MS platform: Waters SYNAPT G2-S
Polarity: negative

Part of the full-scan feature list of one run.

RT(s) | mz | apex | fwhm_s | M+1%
830 | 148.900 | 3.7e2 | 67 | -
830 | 225.898 | 3.6e2 | 36 | -
830 | 631.710 | 3.1e2 | 28 | -
830 | 469.782 | 3.1e2 | 20 | -
830 | 456.785 | 2.6e2 | 31 | -
830 | 342.824 | 2.2e2 | 39 | -
830 | 162.935 | 2.1e2 | 20 | -
830 | 168.919 | 1.3e2 | 36 | -
830 | 477.799 | 1.2e2 | 23 | -
835 | 207.931 | 1.6e3 | 44 | -
835 | 365.886 | 1.3e3 | 56 | -
835 | 291.883 | 1.1e3 | 24 | -
835 | 350.856 | 7.7e2 | 31 | -
835 | 323.854 | 7.3e2 | 44 | -
835 | 143.935 | 6.9e2 | 44 | -
835 | 152.924 | 5.3e2 | 28 | -
835 | 463.766 | 4.7e2 | 39 | -
835 | 482.809 | 4.5e2 | 33 | -
835 | 618.784 | 4.1e2 | 48 | -
835 | 233.930 | 3.9e2 | 33 | -
835 | 395.779 | 3.8e2 | 35 | -
835 | 422.819 | 3.5e2 | 52 | -
835 | 490.807 | 3.4e2 | 20 | -
835 | 574.756 | 3.2e2 | 59 | -
835 | 660.714 | 3.1e2 | 28 | -
835 | 498.784 | 3.1e2 | 31 | -
835 | 491.802 | 2.6e2 | 15 | -
835 | 191.933 | 2.6e2 | 15 | -
835 | 673.740 | 2.3e2 | 28 | -
835 | 686.773 | 2.1e2 | 23 | -
835 | 445.831 | 2.0e2 | 31 | -
835 | 560.789 | 1.9e2 | 31 | -
835 | 203.903 | 1.9e2 | 33 | -
835 | 456.756 | 1.8e2 | 28 | -
839 | 424.816 | 1.6e3 | 48 | 22
839 | 488.827 | 1.1e3 | 43 | -
839 | 556.815 | 7.4e2 | 36 | -
839 | 278.853 | 7.3e2 | 36 | -
839 | 229.874 | 5.2e2 | 43 | -
839 | 576.757 | 4.2e2 | 48 | -
839 | 206.972 | 3.7e2 | 48 | -
839 | 354.834 | 3.7e2 | 31 | -
839 | 196.910 | 3.5e2 | 39 | -
839 | 307.889 | 3.3e2 | 39 | -
839 | 486.787 | 3.3e2 | 28 | -
839 | 193.918 | 3.2e2 | 44 | -
839 | 650.763 | 3.0e2 | 28 | -
839 | 563.728 | 3.0e2 | 23 | -
839 | 507.771 | 2.7e2 | 28 | -
839 | 591.723 | 2.6e2 | 16 | -
839 | 260.863 | 2.1e2 | 48 | -
839 | 152.921 | 2.0e2 | 59 | -
839 | 312.838 | 2.0e2 | 33 | -
839 | 178.978 | 1.9e2 | 36 | -
839 | 221.838 | 1.9e2 | 31 | -
839 | 446.800 | 1.7e2 | 36 | -
843 | 492.804 | 8.8e2 | 48 | -
843 | 211.908 | 8.5e2 | 72 | -
843 | 117.936 | 7.6e2 | 39 | -
843 | 294.830 | 7.1e2 | 41 | -
843 | 459.829 | 6.7e2 | 39 | -
843 | 375.877 | 6.4e2 | 64 | -
843 | 531.757 | 4.8e2 | 35 | -
843 | 290.885 | 4.4e2 | 28 | -
843 | 346.840 | 4.3e2 | 36 | -
843 | 574.762 | 4.0e2 | 49 | -
843 | 495.740 | 3.9e2 | 31 | -
843 | 311.833 | 3.1e2 | 48 | -
843 | 244.887 | 2.4e2 | 31 | -
843 | 197.893 | 1.9e2 | 39 | -
843 | 495.841 | 1.7e2 | 31 | -
847 | 359.870 | 5.8e2 | 39 | -
847 | 428.794 | 5.4e2 | 56 | -
847 | 624.801 | 3.9e2 | 36 | -
847 | 279.858 | 3.5e2 | 48 | -
847 | 423.815 | 2.7e2 | 44 | -
847 | 274.883 | 2.0e2 | 39 | -
847 | 482.749 | 2.0e2 | 41 | -
851 | 443.868 | 5.0e2 | 33 | -
851 | 410.783 | 3.7e2 | 36 | -
851 | 478.770 | 3.3e2 | 36 | -
851 | 241.897 | 3.2e2 | 35 | -
851 | 414.762 | 3.0e2 | 39 | -
851 | 388.799 | 2.9e2 | 36 | -
851 | 426.799 | 2.7e2 | 28 | -
851 | 357.866 | 2.4e2 | 31 | -
851 | 279.855 | 2.3e2 | 52 | -
851 | 321.863 | 2.3e2 | 31 | -
851 | 401.830 | 2.2e2 | 36 | -
851 | 153.921 | 2.1e2 | 33 | -
851 | 506.772 | 2.0e2 | 52 | -
851 | 673.682 | 1.8e2 | 28 | -
855 | 163.941 | 6.6e2 | 48 | -
855 | 245.857 | 3.5e2 | 48 | -
855 | 164.895 | 2.8e2 | 28 | -
855 | 644.741 | 2.6e2 | 39 | -
855 | 358.809 | 1.4e2 | 31 | -
855 | 208.935 | 1.3e2 | 33 | -
855 | 201.880 | 1.2e2 | 41 | -
858 | 507.873 | 2.3e2 | 47 | -
858 | 376.879 | 1.6e2 | 16 | -
858 | 399.844 | 1.5e2 | 28 | -
863 | 340.866 | 2.4e2 | 36 | -
863 | 180.910 | 1.7e2 | 43 | -
863 | 631.716 | 1.4e2 | 31 | -
863 | 316.887 | 1.3e2 | 16 | -
866 | 582.773 | 3.0e2 | 59 | -
871 | 261.886 | 2.3e2 | 31 | -
875 | 245.860 | 5.4e2 | 52 | -
875 | 446.905 | 4.1e2 | 36 | -
875 | 178.949 | 2.5e2 | 72 | -
875 | 495.848 | 2.0e2 | 33 | -
